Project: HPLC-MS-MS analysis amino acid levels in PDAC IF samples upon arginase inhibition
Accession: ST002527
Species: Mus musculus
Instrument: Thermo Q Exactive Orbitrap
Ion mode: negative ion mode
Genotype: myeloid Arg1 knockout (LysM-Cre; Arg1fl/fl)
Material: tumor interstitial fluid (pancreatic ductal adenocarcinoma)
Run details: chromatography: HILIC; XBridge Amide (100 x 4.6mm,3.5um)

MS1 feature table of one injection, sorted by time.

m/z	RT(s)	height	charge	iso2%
74.0249	688	9.0e5	-	-
140.9864	688	3.2e4	-	-
140.9980	689	1.7e4	-	-
178.9450	691	1.2e5	-	-
89.0024	692	9.1e4	-	-
254.0154	692	5.3e4	-	-
201.1358	692	5.0e4	-	-
288.9085	692	3.0e4	-	-
241.2173	692	2.7e4	-	-
136.8917	694	1.1e5	-	-
212.9263	694	4.4e4	-	-
137.0245	694	3.2e4	-	-
141.0123	696	8.7e4	-	-
156.9844	696	3.6e4	-	-
130.0824	696	2.6e4	-	-
74.0249	697	8.4e5	-	-
119.0171	697	6.7e5	-	-
89.0360	697	6.3e4	-	-
314.9803	697	4.3e4	-	-
99.9714	697	4.3e4	-	-
330.9560	697	2.4e4	-	-
270.9348	697	2.0e4	-	-
234.9204	699	2.8e4	-	-
109.0043	699	2.6e4	-	-
90.0307	699	1.8e4	-	-
78.9593	700	1.6e5	-	-
125.9001	702	4.0e4	-	-
151.0400	702	2.0e4	-	-
142.9788	702	1.8e4	-	-
138.0858	703	1.2e5	-	-
170.9024	703	2.2e4	-	-
89.0464	705	8.3e4	-	-
114.9364	705	5.6e4	-	-
140.9558	706	1.7e4	-	-
138.0877	708	2.4e5	-	-
135.0299	708	8.4e4	-	-
88.9945	708	6.3e4	-	-
138.1022	708	6.0e4	-	-
127.9990	708	2.7e4	-	-
268.9012	708	2.3e4	-	-
